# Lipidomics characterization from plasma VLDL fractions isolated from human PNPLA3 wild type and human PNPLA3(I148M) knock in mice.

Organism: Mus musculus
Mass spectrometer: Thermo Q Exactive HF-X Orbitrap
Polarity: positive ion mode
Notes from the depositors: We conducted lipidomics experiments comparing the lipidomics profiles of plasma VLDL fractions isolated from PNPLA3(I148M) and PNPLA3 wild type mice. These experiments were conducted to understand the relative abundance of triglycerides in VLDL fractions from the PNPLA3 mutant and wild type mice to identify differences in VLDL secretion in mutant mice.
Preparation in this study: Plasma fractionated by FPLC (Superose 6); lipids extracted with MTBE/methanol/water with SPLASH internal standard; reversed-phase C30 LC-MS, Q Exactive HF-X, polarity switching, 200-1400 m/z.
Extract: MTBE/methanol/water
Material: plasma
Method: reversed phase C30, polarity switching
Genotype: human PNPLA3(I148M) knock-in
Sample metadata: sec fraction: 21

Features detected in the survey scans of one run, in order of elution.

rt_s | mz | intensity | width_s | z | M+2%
72 | 290.1960 | 1.6e5 | 11 | - | -
72 | 384.2955 | 1.6e5 | 10 | - | -
72 | 286.2010 | 1.5e5 | 10 | - | -
72 | 286.2375 | 1.4e5 | 14 | - | -
72 | 208.1694 | 1.4e5 | 16 | - | -
72 | 369.1883 | 1.4e5 | 6 | - | -
72 | 389.2508 | 1.3e5 | 9 | - | -
72 | 415.1685 | 1.3e5 | 7 | - | -
72 | 466.1754 | 1.3e5 | 8 | - | -
72 | 209.1171 | 1.2e5 | 10 | - | -
72 | 351.1777 | 1.2e5 | 15 | - | -
72 | 215.1640 | 1.2e5 | 10 | - | -
72 | 337.1619 | 1.1e5 | 12 | - | -
72 | 267.1372 | 1.1e5 | 7 | - | -
73 | 280.1755 | 4.2e5 | 11 | - | -
73 | 214.1801 | 3.9e5 | 11 | - | -
73 | 281.1737 | 3.8e5 | 11 | - | -
73 | 280.2119 | 3.0e5 | 14 | - | -
73 | 225.1485 | 2.7e5 | 11 | - | -
73 | 279.2170 | 2.7e5 | 11 | - | -
73 | 267.1570 | 2.7e5 | 12 | - | -
73 | 318.1908 | 2.7e5 | 11 | - | -
73 | 257.1721 | 2.6e5 | 13 | - | -
73 | 350.1809 | 2.5e5 | 9 | - | -
73 | 321.1659 | 2.5e5 | 10 | - | -
73 | 269.1724 | 2.4e5 | 15 | - | -
73 | 234.1852 | 2.3e5 | 12 | - | -
73 | 265.2009 | 2.3e5 | 10 | - | -
73 | 324.2379 | 2.2e5 | 12 | - | -
73 | 309.1306 | 2.1e5 | 13 | - | -
73 | 293.1087 | 2.0e5 | 7 | - | -
73 | 256.0460 | 2.0e5 | 10 | - | -
73 | 256.1541 | 1.8e5 | 15 | - | -
73 | 337.1973 | 1.8e5 | 12 | - | -
73 | 311.1833 | 1.8e5 | 22 | - | -
73 | 302.1959 | 1.7e5 | 15 | - | -
73 | 206.1539 | 1.7e5 | 15 | - | -
73 | 338.2171 | 1.6e5 | 12 | - | -
73 | 341.1936 | 1.6e5 | 14 | - | -
73 | 378.2122 | 1.5e5 | 14 | - | -
73 | 206.1176 | 1.5e5 | 11 | - | -
73 | 213.1483 | 1.5e5 | 11 | - | -
73 | 263.1620 | 1.5e5 | 13 | - | -
73 | 292.2117 | 1.4e5 | 10 | - | -
73 | 293.1369 | 1.3e5 | 21 | - | -
73 | 211.1691 | 1.3e5 | 12 | - | -
73 | 307.1881 | 1.3e5 | 22 | - | -
73 | 288.1956 | 1.3e5 | 8 | - | -
73 | 228.1384 | 1.2e5 | 5 | - | -
73 | 265.1778 | 1.2e5 | 20 | - | -
73 | 305.1723 | 1.1e5 | 15 | - | -
73 | 213.0757 | 1.1e5 | 7 | - | -
73 | 309.1670 | 2.6e5 | 13 | - | -
73 | 301.1980 | 2.2e5 | 5 | - | -
73 | 368.2640 | 2.2e5 | 11 | - | -
73 | 296.2431 | 2.0e5 | 9 | - | -
73 | 304.1752 | 2.0e5 | 12 | - | -
73 | 235.1904 | 2.0e5 | 10 | - | -
73 | 227.1641 | 1.8e5 | 10 | - | -
73 | 221.1749 | 1.8e5 | 11 | - | -
73 | 258.2063 | 1.7e5 | 16 | - | -
73 | 223.1692 | 1.7e5 | 14 | - | -
73 | 204.1747 | 1.7e5 | 8 | - | -
73 | 272.2219 | 1.7e5 | 17 | - | -
73 | 294.1909 | 1.6e5 | 11 | - | -
73 | 241.1795 | 1.5e5 | 13 | - | -
73 | 308.1703 | 1.4e5 | 10 | - | -
73 | 279.1804 | 1.4e5 | 17 | - | -
73 | 306.1908 | 1.3e5 | 9 | - | -
73 | 327.2013 | 1.3e5 | 23 | - | -
73 | 283.1886 | 1.3e5 | 22 | - | -
73 | 288.2170 | 1.2e5 | 14 | - | -
73 | 316.2117 | 1.2e5 | 12 | - | -
73 | 304.2117 | 1.2e5 | 10 | - | -
73 | 258.1853 | 1.1e5 | 5 | - | -
74 | 282.2273 | 1.1e5 | 10 | - | -
75 | 244.2271 | 3.0e5 | 13 | - | -
75 | 272.1853 | 2.2e5 | 14 | - | -
75 | 284.1853 | 1.6e5 | 12 | - | -
75 | 239.1638 | 1.5e5 | 12 | - | -
75 | 228.2322 | 1.1e5 | 17 | - | -
76 | 237.1848 | 1.9e5 | 22 | - | -
77 | 277.1775 | 1.3e5 | 13 | - | -
77 | 211.1096 | 1.2e5 | 7 | - | -
77 | 297.2040 | 1.1e5 | 22 | - | -
78 | 255.1952 | 1.6e5 | 15 | - | -
78 | 310.2352 | 1.5e5 | 13 | - | -
78 | 283.1669 | 1.2e5 | 8 | - | -
79 | 393.2859 | 4.9e5 | 11 | 1 | -
79 | 295.1531 | 3.6e5 | 13 | - | -
79 | 306.2902 | 2.0e5 | 12 | - | -
79 | 312.1798 | 1.9e5 | 16 | - | -
80 | 376.2590 | 3.2e5 | 8 | - | -
80 | 340.2114 | 2.6e5 | 12 | - | -
80 | 436.3168 | 1.8e5 | 10 | - | -
80 | 310.1644 | 1.2e5 | 10 | - | -
80 | 421.3172 | 1.0e5 | 10 | - | -
81 | 277.1429 | 5.0e5 | 12 | 1 | -
81 | 277.2009 | 2.0e5 | 9 | - | -
81 | 242.2114 | 1.3e5 | 15 | - | -
82 | 338.2534 | 4.6e5 | 8 | 1 | -
82 | 294.2274 | 4.3e5 | 11 | - | -
82 | 343.2091 | 2.3e5 | 13 | - | -
82 | 313.1983 | 1.6e5 | 23 | - | -
82 | 308.2429 | 1.3e5 | 21 | - | -
82 | 321.2271 | 1.2e5 | 10 | - | -
82 | 322.2588 | 1.1e5 | 13 | - | -
82 | 271.0027 | 2.6e5 | 6 | - | -
82 | 256.1690 | 1.6e5 | 7 | - | -
82 | 375.3581 | 1.4e5 | 8 | - | -
82 | 302.2329 | 1.4e5 | 28 | - | -
82 | 267.1945 | 1.2e5 | 21 | - | -
82 | 338.1956 | 1.2e5 | 13 | - | -
82 | 294.2637 | 1.1e5 | 9 | - | -
83 | 285.2050 | 1.4e5 | 15 | - | -
85 | 353.0782 | 1.8e5 | 9 | - | -
86 | 209.1536 | 2.5e5 | 10 | - | -
86 | 271.1692 | 1.9e5 | 20 | - | -
86 | 306.1485 | 1.2e5 | 8 | - | -
86 | 236.1645 | 1.1e5 | 7 | - | -
87 | 403.1863 | 1.0e5 | 8 | - | -
88 | 260.2009 | 2.3e5 | 7 | - | -
88 | 303.1933 | 1.6e5 | 10 | - | -
88 | 401.3736 | 1.2e5 | 11 | - | -
88 | 387.1926 | 1.1e5 | 8 | - | -
88 | 326.2687 | 1.1e5 | 10 | - | -
89 | 263.2004 | 3.0e5 | 8 | 1 | -
89 | 298.2375 | 2.5e5 | 9 | - | -
90 | 307.2477 | 2.0e5 | 9 | - | -
90 | 324.2742 | 1.8e5 | 9 | - | -
90 | 291.1933 | 1.3e5 | 23 | - | -
91 | 242.2841 | 4.4e5 | 9 | 1 | -
91 | 281.2106 | 1.1e5 | 14 | - | -
92 | 214.2529 | 3.0e5 | 10 | 1 | -
93 | 258.1854 | 1.8e5 | 8 | - | -
94 | 230.2479 | 3.7e5 | 249 | 1 | -
94 | 209.1899 | 1.3e5 | 10 | - | -
95 | 328.1514 | 1.4e5 | 11 | - | -
96 | 228.0075 | 5.0e5 | 4 | - | -
96 | 261.0658 | 3.0e5 | 4 | - | -
96 | 201.0083 | 1.6e5 | 4 | - | -
96 | 256.0867 | 1.5e5 | 7 | - | -
97 | 258.2216 | 2.1e5 | 8 | - | -
97 | 337.2347 | 1.5e5 | 14 | - | -
98 | 268.1906 | 5.0e5 | 8 | 1 | -
99 | 289.2372 | 3.3e5 | 7 | - | -
99 | 329.2085 | 1.7e5 | 11 | - | -
99 | 340.1391 | 1.2e5 | 9 | - | -
100 | 324.2532 | 1.1e5 | 12 | - | -
100 | 289.2160 | 1.1e5 | 16 | - | -
101 | 307.2263 | 1.3e5 | 12 | - | -
101 | 264.1744 | 1.1e5 | 6 | - | -
102 | 233.1104 | 1.1e5 | 7 | - | -
102 | 321.2412 | 1.1e5 | 21 | - | -
106 | 558.4217 | 1.7e5 | 11 | 1 | -
106 | 387.1912 | 1.4e5 | 9 | - | -
106 | 260.2010 | 1.2e5 | 8 | - | -
106 | 416.2061 | 1.2e5 | 9 | - | -
106 | 359.3630 | 1.1e5 | 17 | - | -
106 | 471.3721 | 1.0e5 | 8 | - | -
107 | 431.2176 | 4.2e5 | 10 | 1 | -
107 | 381.1098 | 3.1e5 | 9 | - | -
108 | 514.3953 | 2.6e5 | 11 | 1 | -
110 | 470.3688 | 4.0e5 | 11 | - | -
110 | 417.4049 | 2.1e5 | 12 | 1 | -
110 | 310.1797 | 5.1e5 | 9 | 1 | -
110 | 426.3425 | 4.1e5 | 10 | 1 | -
110 | 309.2420 | 2.2e5 | 11 | - | -
111 | 312.2296 | 5.0e5 | 9 | 1 | -
111 | 291.2315 | 4.5e5 | 12 | 1 | -
111 | 382.3163 | 4.0e5 | 10 | 1 | -
111 | 211.1096 | 3.3e5 | 9 | - | -
111 | 330.1799 | 2.1e5 | 8 | - | -
111 | 289.1536 | 1.6e5 | 8 | - | -
111 | 252.1958 | 1.5e5 | 12 | - | -
111 | 385.3786 | 1.3e5 | 18 | - | -
111 | 354.3001 | 1.2e5 | 13 | - | -
111 | 265.2161 | 1.1e5 | 9 | - | -
111 | 331.2250 | 1.1e5 | 13 | - | -
111 | 273.2211 | 1.0e5 | 11 | - | -
112 | 355.2352 | 3.2e5 | 9 | 1 | -
112 | 326.2687 | 2.2e5 | 9 | - | -
112 | 313.1432 | 1.9e5 | 10 | - | -
113 | 311.2090 | 2.4e5 | 9 | - | -
114 | 338.2899 | 1.2e5 | 11 | - | -
117 | 443.4206 | 1.5e5 | 17 | 1 | -
118 | 383.2039 | 2.0e5 | 11 | - | -
118 | 316.3209 | 1.8e5 | 21 | - | -
119 | 378.3210 | 5.3e5 | 9 | 1 | -
119 | 302.3052 | 2.5e5 | 48 | 1 | -
119 | 421.2325 | 1.7e5 | 10 | - | -
119 | 288.2531 | 4.6e5 | 15 | 1 | -
119 | 324.2166 | 3.4e5 | 9 | 1 | -
119 | 298.2739 | 1.2e5 | 47 | - | -
120 | 342.1674 | 1.5e5 | 9 | - | -
120 | 265.1432 | 1.3e5 | 10 | - | -
120 | 209.0809 | 1.3e5 | 8 | - | -
121 | 205.0860 | 1.2e5 | 9 | - | -
122 | 664.4636 | 1.1e5 | 12 | 1 | -
122 | 300.2895 | 1.0e5 | 14 | - | -
123 | 475.4471 | 4.4e5 | 9 | 1 | -
123 | 576.4110 | 2.3e5 | 12 | 1 | -
123 | 620.4372 | 1.6e5 | 12 | - | -
125 | 246.2218 | 1.1e5 | 5 | - | -
126 | 532.3847 | 2.5e5 | 12 | 1 | -
126 | 577.3845 | 2.0e5 | 20 | 1 | -
126 | 457.4178 | 1.1e5 | 9 | - | -
127 | 273.1847 | 1.3e5 | 11 | - | -
127 | 488.3584 | 2.1e5 | 12 | 1 | -
127 | 444.3319 | 2.1e5 | 11 | - | -
127 | 528.4109 | 1.1e5 | 12 | - | -
130 | 484.3846 | 1.8e5 | 11 | 1 | -
130 | 400.3058 | 1.5e5 | 11 | - | -
131 | 440.3585 | 2.1e5 | 12 | 1 | -
131 | 258.2791 | 1.6e5 | 18 | - | -
131 | 308.2793 | 1.5e5 | 26 | - | -
132 | 501.4627 | 3.6e5 | 15 | 1 | -
132 | 396.3321 | 1.5e5 | 12 | - | -
136 | 269.2087 | 1.9e5 | 12 | - | -
136 | 343.3682 | 1.7e5 | 12 | - | -
140 | 420.2591 | 1.1e5 | 9 | - | -
141 | 448.2905 | 1.1e5 | 11 | - | -
141 | 290.0745 | 1.0e5 | 119 | - | -
145 | 355.9341 | 4.7e5 | 208 | - | -
147 | 369.3837 | 1.6e5 | 16 | - | -
147 | 572.3351 | 1.3e5 | 10 | - | -
149 | 329.2106 | 1.9e5 | 11 | 1 | -
151 | 445.4364 | 3.8e5 | 17 | 1 | -
153 | 429.4052 | 1.5e5 | 12 | - | -
154 | 482.3246 | 1.5e5 | 11 | 1 | -
154 | 289.2373 | 1.4e5 | 11 | - | -
154 | 311.2188 | 1.4e5 | 10 | - | -
155 | 306.2636 | 1.5e5 | 9 | - | -
158 | 502.3740 | 1.5e5 | 13 | 1 | -
160 | 458.3477 | 1.7e5 | 12 | - | -
160 | 414.3213 | 1.1e5 | 12 | - | -
161 | 293.2473 | 5.2e5 | 11 | 1 | -
163 | 310.2739 | 1.4e5 | 13 | - | -
164 | 275.2368 | 2.1e5 | 10 | 1 | -
164 | 266.2841 | 1.9e5 | 13 | - | -
165 | 315.2294 | 3.4e5 | 12 | 1 | -
167 | 228.2322 | 3.6e5 | 10 | - | -
171 | 284.3310 | 2.8e5 | 11 | 1 | -
175 | 448.3375 | 1.1e5 | 51 | 2 | -
177 | 503.4784 | 3.1e5 | 9 | 1 | -
177 | 427.2455 | 1.1e5 | 10 | 1 | -
178 | 286.3102 | 3.8e5 | 8 | 1 | -
185 | 619.4443 | 2.2e5 | 18 | 1 | -
186 | 311.2554 | 1.9e5 | 37 | - | -
190 | 242.2841 | 2.3e5 | 8 | - | -
191 | 496.3399 | 2.6e5 | 11 | 1 | -
192 | 312.3259 | 3.0e5 | 6 | 1 | -
193 | 485.4678 | 1.4e5 | 12 | 1 | -
199 | 470.3506 | 1.0e5 | 39 | - | -
201 | 720.5256 | 1.3e5 | 8 | - | -
202 | 360.3622 | 5.3e5 | 11 | 1 | -
202 | 469.3135 | 4.3e5 | 9 | 1 | -
202 | 652.4185 | 4.3e5 | 8 | 1 | -
202 | 268.2997 | 5.2e5 | 8 | 1 | -
202 | 551.3813 | 4.9e5 | 10 | 1 | -
202 | 242.2477 | 1.4e5 | 10 | - | -
202 | 371.3993 | 1.1e5 | 13 | - | -
203 | 529.4374 | 1.8e5 | 7 | - | -
203 | 370.3315 | 1.0e5 | 83 | - | -
204 | 676.5000 | 2.8e5 | 8 | 1 | -
207 | 632.4734 | 4.3e5 | 10 | 1 | -
208 | 297.2399 | 2.3e5 | 12 | - | -
208 | 275.2580 | 1.1e5 | 8 | - | -
210 | 486.3461 | 1.2e5 | 9 | - | -
213 | 420.3319 | 4.2e5 | 13 | 1 | -
214 | 270.2790 | 1.3e5 | 10 | - | -
215 | 425.2872 | 4.9e5 | 13 | 1 | -
215 | 416.4290 | 1.7e5 | 11 | - | -
219 | 439.3414 | 3.3e5 | 8 | 1 | -
219 | 461.3237 | 1.5e5 | 8 | - | -
219 | 352.2844 | 1.3e5 | 9 | - | -
220 | 637.3055 | 3.0e5 | 9 | 1 | -
221 | 395.3155 | 1.4e5 | 8 | - | -
221 | 339.2523 | 1.1e5 | 12 | - | -
222 | 417.2974 | 4.0e5 | 10 | 1 | -
223 | 368.3157 | 1.1e5 | 18 | - | -
226 | 448.3374 | 1.2e5 | 51 | - | -
249 | 666.4342 | 1.0e5 | 11 | - | -
251 | 300.2895 | 1.2e5 | 10 | - | -
254 | 554.1763 | 2.1e5 | 20 | - | -
254 | 555.1769 | 1.3e5 | 19 | - | -
254 | 285.2980 | 2.8e5 | 163 | - | -
254 | 447.2484 | 1.5e5 | 12 | - | -
254 | 299.2581 | 1.4e5 | 12 | - | -
254 | 407.2556 | 1.4e5 | 11 | - | -
254 | 425.2670 | 1.1e5 | 11 | - | -
257 | 256.2634 | 1.2e5 | 11 | - | -
261 | 369.3838 | 2.6e5 | 11 | 1 | -
261 | 368.4250 | 1.8e5 | 43 | - | -
263 | 371.1012 | 1.5e5 | 22 | - | -
268 | 314.3415 | 2.7e5 | 9 | 1 | -
276 | 374.3628 | 1.6e5 | 9 | - | -
282 | 650.4396 | 4.2e5 | 20 | - | -
285 | 651.4428 | 1.5e5 | 18 | - | -
286 | 270.3155 | 1.9e5 | 8 | - | -
298 | 524.3712 | 2.0e5 | 11 | - | -
301 | 325.2711 | 3.5e5 | 10 | 1 | -
301 | 303.2893 | 1.0e5 | 9 | - | -
307 | 391.3417 | 1.2e5 | 13 | - | -
338 | 474.3905 | 4.2e5 | 12 | 1 | -
338 | 431.3845 | 3.4e5 | 13 | 1 | -
338 | 430.3642 | 3.3e5 | 12 | 1 | -
338 | 209.1537 | 3.2e5 | 14 | - | -
338 | 409.3119 | 2.2e5 | 12 | - | -
338 | 270.2427 | 2.1e5 | 13 | - | -
338 | 208.1696 | 1.6e5 | 13 | - | -
338 | 424.2822 | 1.1e5 | 13 | - | -
358 | 564.4475 | 1.0e5 | 7 | - | -
364 | 520.4212 | 1.7e5 | 6 | - | -
368 | 628.1950 | 2.6e5 | 17 | 1 | 44
368 | 334.3315 | 1.0e5 | 6 | - | -
369 | 339.2869 | 5.0e5 | 9 | 1 | -
369 | 317.3050 | 1.5e5 | 9 | - | -
369 | 476.3949 | 1.3e5 | 8 | - | -
373 | 386.3266 | 1.2e5 | 12 | - | -
374 | 422.3842 | 1.0e5 | 12 | - | -
393 | 223.0699 | 1.9e5 | 8 | - | -
393 | 406.3291 | 4.2e5 | 114 | - | -
393 | 717.6127 | 1.7e5 | 103 | 1 | -
394 | 572.4641 | 1.1e5 | 55 | - | -
395 | 688.5210 | 3.5e5 | 259 | - | -
395 | 233.1537 | 1.5e5 | 182 | - | -
395 | 298.3103 | 1.2e5 | 7 | - | -
399 | 368.4251 | 1.3e5 | 26 | - | -
399 | 517.2567 | 1.1e5 | 27 | - | -
400 | 703.5405 | 2.8e5 | 91 | - | -
401 | 615.4876 | 3.9e5 | 232 | - | -
401 | 776.5732 | 1.8e5 | 57 | - | -
401 | 717.5560 | 1.6e5 | 37 | - | -
401 | 381.3404 | 1.2e5 | 62 | - | -
401 | 733.5505 | 1.1e5 | 101 | - | -
401 | 266.1386 | 1.0e5 | 42 | - | -
401 | 678.4707 | 2.7e5 | 12 | 1 | -
401 | 542.4267 | 1.2e5 | 66 | - | -
401 | 302.2336 | 1.1e5 | 83 | - | -
403 | 601.4718 | 2.0e5 | 255 | - | -
403 | 409.3717 | 1.2e5 | 91 | - | -
404 | 716.5520 | 3.2e5 | 202 | - | -
404 | 760.5784 | 2.1e5 | 69 | - | -
404 | 364.3054 | 1.6e5 | 148 | - | -
405 | 384.3471 | 2.9e5 | 121 | - | -
407 | 453.3981 | 2.0e5 | 82 | - | -
407 | 375.3468 | 1.1e5 | 5 | - | -
408 | 644.4948 | 5.0e5 | 269 | 1 | -
408 | 790.5895 | 2.7e5 | 56 | - | -
408 | 392.3733 | 1.5e5 | 9 | - | -
408 | 496.3853 | 1.3e5 | 152 | - | -
408 | 209.0810 | 1.0e5 | 6 | - | -
409 | 479.3484 | 2.9e5 | 11 | 1 | -
409 | 529.3254 | 1.8e5 | 7 | - | -
409 | 244.1656 | 1.2e5 | 59 | - | -
410 | 436.3420 | 3.4e5 | 9 | 1 | -
410 | 429.2402 | 3.0e5 | 7 | 1 | -
410 | 629.5030 | 2.4e5 | 89 | - | -
410 | 803.5439 | 2.1e5 | 7 | 1 | -
410 | 351.3297 | 1.8e5 | 390 | - | -
410 | 279.1581 | 1.7e5 | 81 | - | -
410 | 435.3218 | 1.6e5 | 8 | - | -
410 | 820.5997 | 1.3e5 | 33 | - | -
410 | 464.3375 | 1.2e5 | 4 | - | -
410 | 328.2845 | 1.1e5 | 104 | - | -
410 | 385.2925 | 1.1e5 | 42 | - | -
411 | 659.5137 | 3.6e5 | 57 | - | -
411 | 450.3581 | 1.5e5 | 11 | - | -
412 | 557.4455 | 2.4e5 | 62 | - | -
412 | 497.4243 | 2.4e5 | 78 | - | -
413 | 513.4195 | 2.2e5 | 268 | - | -
413 | 689.5246 | 1.6e5 | 41 | - | -
413 | 421.3520 | 1.2e5 | 72 | - | -
413 | 297.2033 | 1.1e5 | 30 | - | -
413 | 256.0868 | 1.1e5 | 10 | - | -
414 | 673.5294 | 2.0e5 | 195 | - | -
414 | 310.3102 | 1.4e5 | 19 | - | -
415 | 834.6154 | 1.6e5 | 51 | 1 | -
416 | 746.5627 | 4.1e5 | 239 | 1 | -
416 | 575.4133 | 1.0e5 | 9 | - | -
416 | 339.3733 | 1.0e5 | 73 | - | -
417 | 388.3420 | 5.2e5 | 7 | 1 | -
418 | 337.2346 | 1.1e5 | 67 | - | -
419 | 386.3266 | 1.2e5 | 67 | - | -
419 | 211.1692 | 1.1e5 | 104 | - | -
420 | 211.0925 | 1.4e5 | 7 | - | -
421 | 672.5259 | 4.7e5 | 200 | - | -
421 | 528.4379 | 1.2e5 | 67 | - | -
421 | 361.1838 | 1.1e5 | 51 | - | -
422 | 405.1255 | 1.0e5 | 25 | - | -
423 | 312.3259 | 1.3e5 | 6 | - | -
423 | 761.5824 | 1.1e5 | 67 | - | -
424 | 791.5925 | 1.4e5 | 61 | - | -
424 | 408.3322 | 1.4e5 | 88 | - | -
424 | 585.4771 | 2.6e5 | 205 | - | -
424 | 457.3501 | 1.1e5 | 73 | - | -
425 | 283.1876 | 1.1e5 | 43 | - | -
427 | 740.7005 | 1.1e5 | 41 | - | -
428 | 804.6053 | 1.4e5 | 66 | - | -
